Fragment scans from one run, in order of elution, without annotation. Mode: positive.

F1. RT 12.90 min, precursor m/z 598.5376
Peak: 324.293, Intensity: 33
Peak: 469.206, Intensity: 42
Peak: 483.192, Intensity: 36
Peak: 496.196, Intensity: 32
Peak: 551.216, Intensity: 42
Peak: 561.286, Intensity: 45
Peak: 563.292, Intensity: 46
Peak: 569.254, Intensity: 100
Peak: 572.244, Intensity: 31
Peak: 596.600, Intensity: 47

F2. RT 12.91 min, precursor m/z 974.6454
Peak: 259.118, Intensity: 7
Peak: 306.111, Intensity: 10
Peak: 380.166, Intensity: 10
Peak: 424.154, Intensity: 100
Peak: 425.157, Intensity: 30
Peak: 426.164, Intensity: 8
Peak: 427.161, Intensity: 7
Peak: 575.514, Intensity: 7
Peak: 718.408, Intensity: 8
Peak: 974.653, Intensity: 38

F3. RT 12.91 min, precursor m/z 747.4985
Peak: 205.085, Intensity: 8
Peak: 233.082, Intensity: 14
Peak: 251.092, Intensity: 45
Peak: 269.103, Intensity: 19
Peak: 495.293, Intensity: 25
Peak: 575.353, Intensity: 9
Peak: 687.481, Intensity: 14
Peak: 744.541, Intensity: 14
Peak: 745.542, Intensity: 10
Peak: 747.504, Intensity: 100

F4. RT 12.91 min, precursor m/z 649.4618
Peak: 195.066, Intensity: 12
Peak: 213.077, Intensity: 18
Peak: 365.191, Intensity: 6
Peak: 477.316, Intensity: 10
Peak: 535.327, Intensity: 12
Peak: 536.326, Intensity: 7
Peak: 537.338, Intensity: 6
Peak: 589.442, Intensity: 8
Peak: 647.451, Intensity: 82
Peak: 649.466, Intensity: 100

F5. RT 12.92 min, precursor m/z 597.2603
Peak: 460.229, Intensity: 4
Peak: 461.228, Intensity: 6
Peak: 481.180, Intensity: 6
Peak: 495.194, Intensity: 7
Peak: 533.279, Intensity: 6
Peak: 561.286, Intensity: 10
Peak: 562.292, Intensity: 13
Peak: 563.302, Intensity: 4
Peak: 569.261, Intensity: 9
Peak: 597.265, Intensity: 100

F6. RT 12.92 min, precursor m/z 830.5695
Peak: 277.106, Intensity: 14
Peak: 295.118, Intensity: 15
Peak: 334.164, Intensity: 23
Peak: 658.430, Intensity: 7
Peak: 718.459, Intensity: 8
Peak: 719.471, Intensity: 13
Peak: 770.554, Intensity: 24
Peak: 771.551, Intensity: 10
Peak: 828.559, Intensity: 28
Peak: 830.579, Intensity: 100

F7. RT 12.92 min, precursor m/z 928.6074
Peak: 327.176, Intensity: 8
Peak: 344.183, Intensity: 9
Peak: 372.181, Intensity: 21
Peak: 390.194, Intensity: 17
Peak: 593.277, Intensity: 7
Peak: 653.296, Intensity: 8
Peak: 868.588, Intensity: 16
Peak: 925.662, Intensity: 9
Peak: 926.670, Intensity: 8
Peak: 928.615, Intensity: 100

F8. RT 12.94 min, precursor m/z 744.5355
Peak: 205.086, Intensity: 25
Peak: 233.082, Intensity: 38
Peak: 251.092, Intensity: 100
Peak: 269.103, Intensity: 64
Peak: 575.356, Intensity: 18
Peak: 684.517, Intensity: 19
Peak: 687.479, Intensity: 23
Peak: 688.487, Intensity: 14
Peak: 742.522, Intensity: 21
Peak: 744.540, Intensity: 91

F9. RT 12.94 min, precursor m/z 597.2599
Peak: 461.233, Intensity: 8
Peak: 473.236, Intensity: 6
Peak: 482.191, Intensity: 6
Peak: 483.170, Intensity: 7
Peak: 533.255, Intensity: 8
Peak: 561.284, Intensity: 19
Peak: 562.292, Intensity: 18
Peak: 569.263, Intensity: 16
Peak: 570.230, Intensity: 6
Peak: 597.264, Intensity: 100

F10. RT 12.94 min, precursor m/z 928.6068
Peak: 298.179, Intensity: 6
Peak: 326.173, Intensity: 9
Peak: 344.184, Intensity: 13
Peak: 372.177, Intensity: 18
Peak: 390.192, Intensity: 19
Peak: 391.199, Intensity: 11
Peak: 868.591, Intensity: 12
Peak: 869.614, Intensity: 6
Peak: 926.662, Intensity: 7
Peak: 928.613, Intensity: 100

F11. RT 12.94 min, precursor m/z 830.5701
Peak: 122.098, Intensity: 13
Peak: 231.108, Intensity: 11
Peak: 288.155, Intensity: 13
Peak: 295.116, Intensity: 26
Peak: 334.166, Intensity: 15
Peak: 718.452, Intensity: 12
Peak: 770.553, Intensity: 14
Peak: 826.595, Intensity: 11
Peak: 828.562, Intensity: 35
Peak: 830.575, Intensity: 100

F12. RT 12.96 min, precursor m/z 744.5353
Peak: 205.087, Intensity: 18
Peak: 233.082, Intensity: 33
Peak: 251.092, Intensity: 99
Peak: 269.103, Intensity: 60
Peak: 308.149, Intensity: 27
Peak: 575.358, Intensity: 24
Peak: 684.518, Intensity: 23
Peak: 687.481, Intensity: 30
Peak: 742.524, Intensity: 16
Peak: 744.540, Intensity: 100

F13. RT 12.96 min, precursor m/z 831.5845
Peak: 259.098, Intensity: 11
Peak: 277.102, Intensity: 10
Peak: 288.156, Intensity: 12
Peak: 295.117, Intensity: 18
Peak: 296.115, Intensity: 7
Peak: 316.155, Intensity: 7
Peak: 334.163, Intensity: 9
Peak: 828.558, Intensity: 20
Peak: 829.584, Intensity: 23
Peak: 831.590, Intensity: 100

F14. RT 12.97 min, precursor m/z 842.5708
Peak: 122.094, Intensity: 12
Peak: 300.162, Intensity: 18
Peak: 318.171, Intensity: 15
Peak: 346.167, Intensity: 33
Peak: 364.182, Intensity: 15
Peak: 670.431, Intensity: 11
Peak: 782.554, Intensity: 17
Peak: 783.566, Intensity: 11
Peak: 839.622, Intensity: 16
Peak: 842.573, Intensity: 100

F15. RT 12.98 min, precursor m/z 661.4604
Peak: 225.072, Intensity: 12
Peak: 308.290, Intensity: 14
Peak: 419.202, Intensity: 11
Peak: 437.206, Intensity: 13
Peak: 439.209, Intensity: 12
Peak: 489.324, Intensity: 12
Peak: 549.339, Intensity: 18
Peak: 658.489, Intensity: 19
Peak: 659.496, Intensity: 18
Peak: 661.466, Intensity: 100

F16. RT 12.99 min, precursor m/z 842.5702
Peak: 272.162, Intensity: 8
Peak: 282.151, Intensity: 8
Peak: 300.160, Intensity: 9
Peak: 318.172, Intensity: 12
Peak: 346.164, Intensity: 26
Peak: 364.176, Intensity: 10
Peak: 670.431, Intensity: 7
Peak: 782.556, Intensity: 16
Peak: 783.562, Intensity: 11
Peak: 842.578, Intensity: 100

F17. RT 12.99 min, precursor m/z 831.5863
Peak: 277.104, Intensity: 23
Peak: 288.157, Intensity: 8
Peak: 295.117, Intensity: 16
Peak: 334.167, Intensity: 9
Peak: 719.476, Intensity: 15
Peak: 720.471, Intensity: 9
Peak: 773.511, Intensity: 9
Peak: 828.555, Intensity: 18
Peak: 829.593, Intensity: 30
Peak: 831.596, Intensity: 100

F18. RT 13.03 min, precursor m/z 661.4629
Peak: 179.071, Intensity: 5
Peak: 207.066, Intensity: 6
Peak: 225.076, Intensity: 26
Peak: 377.194, Intensity: 5
Peak: 437.215, Intensity: 8
Peak: 489.320, Intensity: 10
Peak: 549.341, Intensity: 18
Peak: 601.445, Intensity: 8
Peak: 658.501, Intensity: 5
Peak: 661.468, Intensity: 100

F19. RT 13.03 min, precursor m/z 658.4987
Peak: 179.071, Intensity: 28
Peak: 207.066, Intensity: 29
Peak: 225.077, Intensity: 100
Peak: 377.194, Intensity: 22
Peak: 437.218, Intensity: 17
Peak: 489.319, Intensity: 31
Peak: 549.340, Intensity: 45
Peak: 601.448, Intensity: 26
Peak: 656.486, Intensity: 30
Peak: 658.504, Intensity: 47

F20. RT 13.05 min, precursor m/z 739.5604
Peak: 251.090, Intensity: 36
Peak: 308.150, Intensity: 33
Peak: 391.283, Intensity: 37
Peak: 420.267, Intensity: 22
Peak: 572.390, Intensity: 28
Peak: 575.428, Intensity: 65
Peak: 632.415, Intensity: 32
Peak: 684.515, Intensity: 30
Peak: 737.521, Intensity: 29
Peak: 739.562, Intensity: 100

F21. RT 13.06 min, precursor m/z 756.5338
Peak: 118.122, Intensity: 10
Peak: 122.097, Intensity: 17
Peak: 150.091, Intensity: 10
Peak: 256.133, Intensity: 9
Peak: 302.140, Intensity: 9
Peak: 320.148, Intensity: 28
Peak: 532.295, Intensity: 8
Peak: 644.412, Intensity: 15
Peak: 696.518, Intensity: 13
Peak: 756.539, Intensity: 100

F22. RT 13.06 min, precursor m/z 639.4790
Peak: 133.064, Intensity: 19
Peak: 161.062, Intensity: 21
Peak: 179.069, Intensity: 31
Peak: 189.054, Intensity: 36
Peak: 207.064, Intensity: 55
Peak: 225.075, Intensity: 100
Peak: 226.076, Intensity: 21
Peak: 243.087, Intensity: 27
Peak: 355.210, Intensity: 48
Peak: 467.337, Intensity: 30

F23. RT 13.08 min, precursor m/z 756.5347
Peak: 256.132, Intensity: 7
Peak: 274.145, Intensity: 8
Peak: 302.138, Intensity: 9
Peak: 320.150, Intensity: 35
Peak: 472.268, Intensity: 8
Peak: 584.390, Intensity: 15
Peak: 644.413, Intensity: 9
Peak: 696.515, Intensity: 14
Peak: 697.522, Intensity: 10
Peak: 756.538, Intensity: 100

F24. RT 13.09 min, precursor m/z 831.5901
Peak: 279.107, Intensity: 6
Peak: 295.118, Intensity: 6
Peak: 661.466, Intensity: 6
Peak: 719.465, Intensity: 17
Peak: 720.473, Intensity: 6
Peak: 773.526, Intensity: 6
Peak: 827.611, Intensity: 6
Peak: 828.588, Intensity: 6
Peak: 829.595, Intensity: 9
Peak: 831.593, Intensity: 100

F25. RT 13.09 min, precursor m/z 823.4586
Peak: 388.246, Intensity: 30
Peak: 477.325, Intensity: 20
Peak: 565.243, Intensity: 12
Peak: 581.288, Intensity: 11
Peak: 589.249, Intensity: 13
Peak: 736.445, Intensity: 24
Peak: 737.452, Intensity: 12
Peak: 761.588, Intensity: 11
Peak: 821.501, Intensity: 11
Peak: 823.461, Intensity: 100

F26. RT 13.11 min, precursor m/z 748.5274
Peak: 205.087, Intensity: 22
Peak: 251.090, Intensity: 46
Peak: 274.143, Intensity: 18
Peak: 292.157, Intensity: 17
Peak: 320.152, Intensity: 58
Peak: 450.285, Intensity: 18
Peak: 576.377, Intensity: 19
Peak: 688.509, Intensity: 25
Peak: 689.517, Intensity: 34
Peak: 748.533, Intensity: 100

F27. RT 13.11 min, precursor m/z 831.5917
Peak: 267.084, Intensity: 5
Peak: 337.124, Intensity: 5
Peak: 455.225, Intensity: 5
Peak: 607.346, Intensity: 4
Peak: 608.353, Intensity: 6
Peak: 719.461, Intensity: 17
Peak: 720.472, Intensity: 9
Peak: 828.552, Intensity: 6
Peak: 829.589, Intensity: 14
Peak: 831.598, Intensity: 100

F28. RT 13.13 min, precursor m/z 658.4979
Peak: 179.070, Intensity: 10
Peak: 207.066, Intensity: 26
Peak: 225.077, Intensity: 100
Peak: 377.192, Intensity: 8
Peak: 434.251, Intensity: 11
Peak: 489.320, Intensity: 14
Peak: 546.377, Intensity: 20
Peak: 549.341, Intensity: 26
Peak: 601.443, Intensity: 15
Peak: 658.501, Intensity: 85

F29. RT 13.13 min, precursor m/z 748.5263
Peak: 246.153, Intensity: 12
Peak: 251.087, Intensity: 12
Peak: 274.143, Intensity: 12
Peak: 320.148, Intensity: 21
Peak: 674.536, Intensity: 11
Peak: 688.511, Intensity: 24
Peak: 744.539, Intensity: 11
Peak: 745.438, Intensity: 15
Peak: 745.524, Intensity: 17
Peak: 748.532, Intensity: 100

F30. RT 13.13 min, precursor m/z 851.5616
Peak: 346.193, Intensity: 49
Peak: 390.181, Intensity: 39
Peak: 513.252, Intensity: 34
Peak: 529.284, Intensity: 24
Peak: 555.257, Intensity: 20
Peak: 557.242, Intensity: 19
Peak: 573.269, Intensity: 32
Peak: 807.568, Intensity: 19
Peak: 849.566, Intensity: 21
Peak: 851.570, Intensity: 100

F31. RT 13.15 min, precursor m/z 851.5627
Peak: 346.190, Intensity: 84
Peak: 347.193, Intensity: 23
Peak: 390.181, Intensity: 71
Peak: 391.186, Intensity: 23
Peak: 513.249, Intensity: 41
Peak: 528.273, Intensity: 21
Peak: 529.279, Intensity: 43
Peak: 530.286, Intensity: 19
Peak: 555.256, Intensity: 26
Peak: 851.566, Intensity: 100

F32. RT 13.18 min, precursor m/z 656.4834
Peak: 207.068, Intensity: 26
Peak: 225.075, Intensity: 39
Peak: 437.216, Intensity: 21
Peak: 489.318, Intensity: 25
Peak: 544.364, Intensity: 58
Peak: 545.377, Intensity: 23
Peak: 546.373, Intensity: 22
Peak: 549.338, Intensity: 21
Peak: 601.436, Intensity: 15
Peak: 656.488, Intensity: 100

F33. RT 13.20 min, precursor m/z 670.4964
Peak: 177.090, Intensity: 12
Peak: 446.254, Intensity: 11
Peak: 447.262, Intensity: 14
Peak: 497.366, Intensity: 11
Peak: 558.379, Intensity: 29
Peak: 559.383, Intensity: 15
Peak: 630.379, Intensity: 9
Peak: 667.667, Intensity: 11
Peak: 668.563, Intensity: 10
Peak: 670.500, Intensity: 100

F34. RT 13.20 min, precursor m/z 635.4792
Peak: 207.068, Intensity: 6
Peak: 243.090, Intensity: 7
Peak: 308.296, Intensity: 6
Peak: 327.342, Intensity: 8
Peak: 353.233, Intensity: 14
Peak: 354.238, Intensity: 6
Peak: 619.799, Intensity: 8
Peak: 632.527, Intensity: 10
Peak: 633.427, Intensity: 24
Peak: 635.486, Intensity: 100

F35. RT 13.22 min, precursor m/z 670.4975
Peak: 177.089, Intensity: 6
Peak: 205.145, Intensity: 5
Peak: 316.115, Intensity: 8
Peak: 428.243, Intensity: 6
Peak: 446.249, Intensity: 20
Peak: 447.256, Intensity: 10
Peak: 448.255, Intensity: 6
Peak: 558.375, Intensity: 41
Peak: 559.382, Intensity: 14
Peak: 670.500, Intensity: 100

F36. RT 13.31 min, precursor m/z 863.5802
Peak: 311.110, Intensity: 39
Peak: 312.123, Intensity: 17
Peak: 318.113, Intensity: 46
Peak: 319.113, Intensity: 16
Peak: 801.554, Intensity: 21
Peak: 802.561, Intensity: 14
Peak: 803.560, Intensity: 19
Peak: 860.510, Intensity: 16
Peak: 861.576, Intensity: 51
Peak: 863.583, Intensity: 100

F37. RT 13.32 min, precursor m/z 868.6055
Peak: 146.119, Intensity: 11
Peak: 318.113, Intensity: 100
Peak: 319.119, Intensity: 33
Peak: 531.259, Intensity: 11
Peak: 573.507, Intensity: 8
Peak: 593.272, Intensity: 12
Peak: 864.575, Intensity: 14
Peak: 865.540, Intensity: 9
Peak: 865.614, Intensity: 8
Peak: 868.610, Intensity: 51

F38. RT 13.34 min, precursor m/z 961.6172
Peak: 349.127, Intensity: 33
Peak: 367.139, Intensity: 14
Peak: 388.175, Intensity: 12
Peak: 406.184, Intensity: 16
Peak: 842.590, Intensity: 13
Peak: 903.592, Intensity: 15
Peak: 957.661, Intensity: 17
Peak: 958.662, Intensity: 71
Peak: 959.660, Intensity: 57
Peak: 961.622, Intensity: 100

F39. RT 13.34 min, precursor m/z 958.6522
Peak: 286.180, Intensity: 14
Peak: 303.122, Intensity: 24
Peak: 331.115, Intensity: 13
Peak: 349.126, Intensity: 29
Peak: 350.134, Intensity: 17
Peak: 367.138, Intensity: 16
Peak: 388.177, Intensity: 16
Peak: 902.606, Intensity: 17
Peak: 956.642, Intensity: 37
Peak: 958.656, Intensity: 100

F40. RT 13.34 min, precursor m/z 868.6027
Peak: 245.204, Intensity: 8
Peak: 289.732, Intensity: 7
Peak: 311.102, Intensity: 7
Peak: 318.113, Intensity: 100
Peak: 319.115, Intensity: 10
Peak: 320.116, Intensity: 7
Peak: 805.562, Intensity: 7
Peak: 864.602, Intensity: 9
Peak: 865.602, Intensity: 9
Peak: 868.615, Intensity: 70

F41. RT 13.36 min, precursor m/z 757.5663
Peak: 223.065, Intensity: 7
Peak: 431.255, Intensity: 7
Peak: 432.242, Intensity: 15
Peak: 515.383, Intensity: 18
Peak: 516.375, Intensity: 8
Peak: 533.331, Intensity: 7
Peak: 544.362, Intensity: 8
Peak: 645.446, Intensity: 15
Peak: 646.444, Intensity: 15
Peak: 757.568, Intensity: 100

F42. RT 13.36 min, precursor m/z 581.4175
Peak: 313.173, Intensity: 9
Peak: 341.209, Intensity: 9
Peak: 474.299, Intensity: 5
Peak: 577.276, Intensity: 5
Peak: 578.385, Intensity: 6
Peak: 578.446, Intensity: 5
Peak: 578.512, Intensity: 6
Peak: 579.440, Intensity: 6
Peak: 579.502, Intensity: 8
Peak: 581.421, Intensity: 100

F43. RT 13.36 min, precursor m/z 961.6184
Peak: 303.121, Intensity: 25
Peak: 331.118, Intensity: 22
Peak: 349.128, Intensity: 56
Peak: 405.191, Intensity: 16
Peak: 901.601, Intensity: 13
Peak: 902.608, Intensity: 14
Peak: 957.647, Intensity: 13
Peak: 958.660, Intensity: 72
Peak: 959.663, Intensity: 55
Peak: 961.622, Intensity: 100

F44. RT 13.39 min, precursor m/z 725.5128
Peak: 388.230, Intensity: 6
Peak: 455.309, Intensity: 6
Peak: 469.279, Intensity: 13
Peak: 470.280, Intensity: 6
Peak: 497.306, Intensity: 25
Peak: 721.555, Intensity: 7
Peak: 722.548, Intensity: 7
Peak: 723.450, Intensity: 8
Peak: 723.545, Intensity: 6
Peak: 725.515, Intensity: 100

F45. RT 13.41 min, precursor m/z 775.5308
Peak: 146.114, Intensity: 5
Peak: 267.088, Intensity: 12
Peak: 285.100, Intensity: 7
Peak: 663.407, Intensity: 12
Peak: 664.411, Intensity: 8
Peak: 665.413, Intensity: 4
Peak: 666.419, Intensity: 7
Peak: 717.527, Intensity: 4
Peak: 773.581, Intensity: 6
Peak: 775.532, Intensity: 100

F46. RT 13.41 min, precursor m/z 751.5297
Peak: 137.058, Intensity: 5
Peak: 313.283, Intensity: 6
Peak: 479.256, Intensity: 5
Peak: 495.294, Intensity: 10
Peak: 497.306, Intensity: 24
Peak: 498.308, Intensity: 6
Peak: 709.372, Intensity: 5
Peak: 741.285, Intensity: 6
Peak: 749.523, Intensity: 6
Peak: 751.531, Intensity: 100

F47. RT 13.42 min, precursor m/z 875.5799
Peak: 259.095, Intensity: 16
Peak: 305.099, Intensity: 32
Peak: 323.115, Intensity: 16
Peak: 362.159, Intensity: 13
Peak: 700.483, Intensity: 11
Peak: 763.451, Intensity: 13
Peak: 815.558, Intensity: 20
Peak: 872.621, Intensity: 87
Peak: 873.625, Intensity: 47
Peak: 875.587, Intensity: 100

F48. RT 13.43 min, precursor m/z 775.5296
Peak: 221.077, Intensity: 11
Peak: 267.088, Intensity: 23
Peak: 285.099, Intensity: 14
Peak: 663.408, Intensity: 17
Peak: 664.415, Intensity: 10
Peak: 665.416, Intensity: 14
Peak: 717.508, Intensity: 8
Peak: 718.521, Intensity: 10
Peak: 772.562, Intensity: 7
Peak: 775.532, Intensity: 100

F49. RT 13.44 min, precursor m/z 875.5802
Peak: 277.109, Intensity: 8
Peak: 305.103, Intensity: 11
Peak: 323.110, Intensity: 28
Peak: 420.200, Intensity: 7
Peak: 703.444, Intensity: 9
Peak: 815.566, Intensity: 10
Peak: 816.573, Intensity: 12
Peak: 872.624, Intensity: 60
Peak: 873.621, Intensity: 30
Peak: 875.583, Intensity: 100

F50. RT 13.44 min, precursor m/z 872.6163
Peak: 259.098, Intensity: 12
Peak: 305.099, Intensity: 14
Peak: 318.112, Intensity: 39
Peak: 319.116, Intensity: 15
Peak: 323.113, Intensity: 25
Peak: 815.563, Intensity: 18
Peak: 868.609, Intensity: 17
Peak: 869.613, Intensity: 19
Peak: 870.602, Intensity: 22
Peak: 872.620, Intensity: 100

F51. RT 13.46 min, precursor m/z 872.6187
Peak: 305.105, Intensity: 19
Peak: 318.113, Intensity: 36
Peak: 319.119, Intensity: 14
Peak: 323.110, Intensity: 28
Peak: 813.606, Intensity: 14
Peak: 815.563, Intensity: 25
Peak: 868.610, Intensity: 16
Peak: 869.606, Intensity: 14
Peak: 870.611, Intensity: 22
Peak: 872.624, Intensity: 100

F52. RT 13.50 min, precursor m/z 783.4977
Peak: 122.097, Intensity: 5
Peak: 235.062, Intensity: 6
Peak: 313.277, Intensity: 8
Peak: 435.320, Intensity: 6
Peak: 601.375, Intensity: 6
Peak: 602.374, Intensity: 8
Peak: 779.544, Intensity: 23
Peak: 780.580, Intensity: 8
Peak: 781.515, Intensity: 9
Peak: 783.502, Intensity: 100

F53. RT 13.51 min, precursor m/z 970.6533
Peak: 122.101, Intensity: 11
Peak: 372.182, Intensity: 12
Peak: 398.231, Intensity: 11
Peak: 418.188, Intensity: 19
Peak: 419.181, Intensity: 11
Peak: 424.158, Intensity: 31
Peak: 425.161, Intensity: 14
Peak: 910.629, Intensity: 10
Peak: 911.635, Intensity: 14
Peak: 970.663, Intensity: 100

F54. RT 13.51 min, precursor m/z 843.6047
Peak: 239.235, Intensity: 29
Peak: 279.088, Intensity: 64
Peak: 297.093, Intensity: 33
Peak: 323.164, Intensity: 27
Peak: 551.506, Intensity: 42
Peak: 733.474, Intensity: 36
Peak: 777.544, Intensity: 45
Peak: 786.593, Intensity: 45
Peak: 841.681, Intensity: 26
Peak: 843.603, Intensity: 100

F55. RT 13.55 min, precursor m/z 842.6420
Peak: 207.102, Intensity: 36
Peak: 235.093, Intensity: 66
Peak: 279.081, Intensity: 87
Peak: 297.099, Intensity: 43
Peak: 313.278, Intensity: 30
Peak: 551.503, Intensity: 31
Peak: 733.482, Intensity: 41
Peak: 785.583, Intensity: 65
Peak: 786.587, Intensity: 31
Peak: 842.651, Intensity: 100

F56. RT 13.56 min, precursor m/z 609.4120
Peak: 284.265, Intensity: 7
Peak: 347.202, Intensity: 6
Peak: 606.418, Intensity: 6
Peak: 606.523, Intensity: 5
Peak: 609.417, Intensity: 100

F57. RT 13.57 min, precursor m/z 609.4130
Peak: 146.118, Intensity: 4
Peak: 441.222, Intensity: 12
Peak: 442.236, Intensity: 4
Peak: 526.295, Intensity: 7
Peak: 606.367, Intensity: 4
Peak: 606.419, Intensity: 4
Peak: 607.354, Intensity: 5
Peak: 607.592, Intensity: 5
Peak: 607.692, Intensity: 5
Peak: 609.415, Intensity: 100

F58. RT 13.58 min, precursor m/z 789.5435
Peak: 235.096, Intensity: 8
Peak: 279.086, Intensity: 6
Peak: 617.410, Intensity: 5
Peak: 675.473, Intensity: 4
Peak: 677.427, Intensity: 9
Peak: 678.426, Intensity: 5
Peak: 786.505, Intensity: 5
Peak: 786.584, Intensity: 21
Peak: 787.590, Intensity: 14
Peak: 789.546, Intensity: 100

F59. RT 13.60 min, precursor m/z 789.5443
Peak: 207.097, Intensity: 6
Peak: 235.097, Intensity: 6
Peak: 279.087, Intensity: 13
Peak: 297.092, Intensity: 7
Peak: 674.461, Intensity: 6
Peak: 677.424, Intensity: 21
Peak: 729.529, Intensity: 7
Peak: 786.584, Intensity: 19
Peak: 787.589, Intensity: 16
Peak: 789.548, Intensity: 100

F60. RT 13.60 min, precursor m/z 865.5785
Peak: 318.113, Intensity: 44
Peak: 346.191, Intensity: 40
Peak: 390.180, Intensity: 28
Peak: 513.248, Intensity: 22
Peak: 539.227, Intensity: 20
Peak: 541.245, Intensity: 19
Peak: 543.296, Intensity: 24
Peak: 557.237, Intensity: 21
Peak: 587.286, Intensity: 22
Peak: 865.579, Intensity: 100

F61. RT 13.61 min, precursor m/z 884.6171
Peak: 122.094, Intensity: 14
Peak: 328.143, Intensity: 18
Peak: 374.157, Intensity: 17
Peak: 559.230, Intensity: 23
Peak: 591.255, Intensity: 32
Peak: 592.279, Intensity: 20
Peak: 609.265, Intensity: 27
Peak: 881.621, Intensity: 17
Peak: 882.574, Intensity: 24
Peak: 884.617, Intensity: 100

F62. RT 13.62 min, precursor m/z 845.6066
Peak: 207.104, Intensity: 8
Peak: 251.090, Intensity: 6
Peak: 279.085, Intensity: 23
Peak: 297.100, Intensity: 11
Peak: 673.463, Intensity: 6
Peak: 733.481, Intensity: 11
Peak: 785.585, Intensity: 10
Peak: 842.642, Intensity: 9
Peak: 843.634, Intensity: 9
Peak: 845.608, Intensity: 100

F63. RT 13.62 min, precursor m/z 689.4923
Peak: 315.138, Intensity: 10
Peak: 360.233, Intensity: 10
Peak: 465.248, Intensity: 21
Peak: 467.256, Intensity: 11
Peak: 577.372, Intensity: 33
Peak: 578.373, Intensity: 9
Peak: 579.385, Intensity: 18
Peak: 580.385, Intensity: 10
Peak: 687.447, Intensity: 10
Peak: 689.497, Intensity: 100

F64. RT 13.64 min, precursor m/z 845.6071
Peak: 207.101, Intensity: 5
Peak: 279.087, Intensity: 16
Peak: 297.098, Intensity: 9
Peak: 551.505, Intensity: 6
Peak: 733.485, Intensity: 7
Peak: 785.586, Intensity: 11
Peak: 786.590, Intensity: 7
Peak: 842.643, Intensity: 9
Peak: 843.620, Intensity: 12
Peak: 845.611, Intensity: 100

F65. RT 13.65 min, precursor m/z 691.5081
Peak: 465.246, Intensity: 6
Peak: 466.250, Intensity: 5
Peak: 468.263, Intensity: 4
Peak: 577.380, Intensity: 5
Peak: 578.367, Intensity: 4
Peak: 579.383, Intensity: 18
Peak: 581.361, Intensity: 4
Peak: 582.399, Intensity: 4
Peak: 689.500, Intensity: 33
Peak: 691.510, Intensity: 100

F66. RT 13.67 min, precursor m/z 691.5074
Peak: 353.121, Intensity: 3
Peak: 465.232, Intensity: 6
Peak: 467.262, Intensity: 10
Peak: 577.368, Intensity: 12
Peak: 578.376, Intensity: 5
Peak: 579.387, Intensity: 21
Peak: 580.390, Intensity: 6
Peak: 581.391, Intensity: 3
Peak: 689.502, Intensity: 19
Peak: 691.513, Intensity: 100

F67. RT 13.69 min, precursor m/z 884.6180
Peak: 328.155, Intensity: 7
Peak: 374.164, Intensity: 13
Peak: 375.165, Intensity: 7
Peak: 448.226, Intensity: 7
Peak: 609.272, Intensity: 10
Peak: 773.502, Intensity: 8
Peak: 824.602, Intensity: 20
Peak: 825.594, Intensity: 9
Peak: 826.614, Intensity: 7
Peak: 884.624, Intensity: 100

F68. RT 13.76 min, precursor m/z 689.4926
Peak: 447.231, Intensity: 11
Peak: 465.250, Intensity: 25
Peak: 466.251, Intensity: 9
Peak: 467.239, Intensity: 6
Peak: 577.372, Intensity: 49
Peak: 578.376, Intensity: 16
Peak: 580.382, Intensity: 10
Peak: 687.482, Intensity: 6
Peak: 687.554, Intensity: 7
Peak: 689.497, Intensity: 100

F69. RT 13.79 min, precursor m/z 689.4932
Peak: 147.045, Intensity: 7
Peak: 447.227, Intensity: 6
Peak: 465.244, Intensity: 12
Peak: 577.375, Intensity: 31
Peak: 578.368, Intensity: 10
Peak: 579.382, Intensity: 8
Peak: 687.404, Intensity: 6
Peak: 687.461, Intensity: 8
Peak: 687.522, Intensity: 9
Peak: 689.496, Intensity: 100

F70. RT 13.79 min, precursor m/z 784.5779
Peak: 205.087, Intensity: 14
Peak: 233.080, Intensity: 30
Peak: 251.088, Intensity: 18
Peak: 261.077, Intensity: 16
Peak: 279.087, Intensity: 100
Peak: 297.099, Intensity: 45
Peak: 298.096, Intensity: 15
Peak: 617.403, Intensity: 15
Peak: 729.526, Intensity: 36
Peak: 784.570, Intensity: 27

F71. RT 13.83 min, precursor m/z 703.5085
Peak: 343.209, Intensity: 4
Peak: 461.260, Intensity: 4
Peak: 479.264, Intensity: 7
Peak: 480.246, Intensity: 6
Peak: 591.385, Intensity: 33
Peak: 592.386, Intensity: 7
Peak: 593.418, Intensity: 5
Peak: 701.575, Intensity: 5
Peak: 701.606, Intensity: 4
Peak: 703.512, Intensity: 100

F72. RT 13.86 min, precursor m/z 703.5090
Peak: 461.261, Intensity: 4
Peak: 479.262, Intensity: 13
Peak: 480.266, Intensity: 4
Peak: 591.389, Intensity: 33
Peak: 591.469, Intensity: 2
Peak: 592.394, Intensity: 6
Peak: 593.398, Intensity: 4
Peak: 701.540, Intensity: 3
Peak: 701.619, Intensity: 2
Peak: 703.514, Intensity: 100

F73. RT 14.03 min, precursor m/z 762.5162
Peak: 439.209, Intensity: 32
Peak: 495.270, Intensity: 38
Peak: 496.272, Intensity: 27
Peak: 497.282, Intensity: 12
Peak: 551.330, Intensity: 46
Peak: 607.392, Intensity: 20
Peak: 608.386, Intensity: 13
Peak: 663.452, Intensity: 100
Peak: 664.459, Intensity: 29
Peak: 665.453, Intensity: 13

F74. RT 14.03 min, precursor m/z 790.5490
Peak: 122.096, Intensity: 9
Peak: 124.086, Intensity: 8
Peak: 128.107, Intensity: 100
Peak: 128.139, Intensity: 12
Peak: 129.112, Intensity: 16
Peak: 130.159, Intensity: 35
Peak: 496.269, Intensity: 8
Peak: 551.332, Intensity: 11
Peak: 663.456, Intensity: 13
Peak: 665.458, Intensity: 8

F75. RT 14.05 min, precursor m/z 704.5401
Peak: 190.123, Intensity: 31
Peak: 322.164, Intensity: 27
Peak: 434.299, Intensity: 35
Peak: 462.281, Intensity: 20
Peak: 495.269, Intensity: 22
Peak: 551.324, Intensity: 22
Peak: 591.388, Intensity: 26
Peak: 663.454, Intensity: 19
Peak: 701.535, Intensity: 22
Peak: 704.543, Intensity: 100

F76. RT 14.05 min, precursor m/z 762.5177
Peak: 439.204, Intensity: 33
Peak: 495.264, Intensity: 100
Peak: 496.269, Intensity: 29
Peak: 551.325, Intensity: 43
Peak: 552.332, Intensity: 27
Peak: 607.387, Intensity: 22
Peak: 663.453, Intensity: 89
Peak: 664.457, Intensity: 47
Peak: 665.465, Intensity: 16
Peak: 725.370, Intensity: 25

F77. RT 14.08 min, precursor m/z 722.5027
Peak: 495.265, Intensity: 10
Peak: 551.324, Intensity: 5
Peak: 663.451, Intensity: 16
Peak: 664.457, Intensity: 8
Peak: 685.435, Intensity: 100
Peak: 686.438, Intensity: 25

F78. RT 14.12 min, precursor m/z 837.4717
Peak: 172.112, Intensity: 37
Peak: 173.077, Intensity: 29
Peak: 173.111, Intensity: 17
Peak: 174.124, Intensity: 19
Peak: 175.123, Intensity: 36
Peak: 176.140, Intensity: 20
Peak: 581.237, Intensity: 23
Peak: 583.248, Intensity: 34
Peak: 585.259, Intensity: 15
Peak: 837.474, Intensity: 100

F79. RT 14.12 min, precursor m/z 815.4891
Peak: 146.116, Intensity: 13
Peak: 147.118, Intensity: 18
Peak: 148.118, Intensity: 11
Peak: 150.128, Intensity: 100
Peak: 151.125, Intensity: 25
Peak: 589.481, Intensity: 36
Peak: 590.487, Intensity: 11
Peak: 811.461, Intensity: 10
Peak: 813.565, Intensity: 10
Peak: 815.488, Intensity: 99

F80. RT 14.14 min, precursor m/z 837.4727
Peak: 172.113, Intensity: 7
Peak: 173.077, Intensity: 12
Peak: 175.122, Intensity: 16
Peak: 176.127, Intensity: 6
Peak: 176.142, Intensity: 7
Peak: 177.148, Intensity: 5
Peak: 581.234, Intensity: 18
Peak: 583.255, Intensity: 15
Peak: 835.503, Intensity: 7
Peak: 837.475, Intensity: 100

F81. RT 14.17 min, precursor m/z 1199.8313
Peak: 537.395, Intensity: 100
Peak: 538.396, Intensity: 33
Peak: 539.395, Intensity: 6
Peak: 540.401, Intensity: 5
Peak: 685.434, Intensity: 24
Peak: 686.443, Intensity: 7
Peak: 1199.846, Intensity: 11

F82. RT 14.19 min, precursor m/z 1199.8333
Peak: 537.395, Intensity: 100
Peak: 538.399, Intensity: 41
Peak: 539.397, Intensity: 10
Peak: 540.403, Intensity: 5
Peak: 664.447, Intensity: 4
Peak: 681.509, Intensity: 4
Peak: 685.437, Intensity: 20
Peak: 686.440, Intensity: 24
Peak: 1199.843, Intensity: 10

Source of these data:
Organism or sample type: Cyanobacteria
MS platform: maXis
Preparation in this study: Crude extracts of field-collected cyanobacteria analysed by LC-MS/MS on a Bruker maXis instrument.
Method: maXis LC-MS/MS
Material: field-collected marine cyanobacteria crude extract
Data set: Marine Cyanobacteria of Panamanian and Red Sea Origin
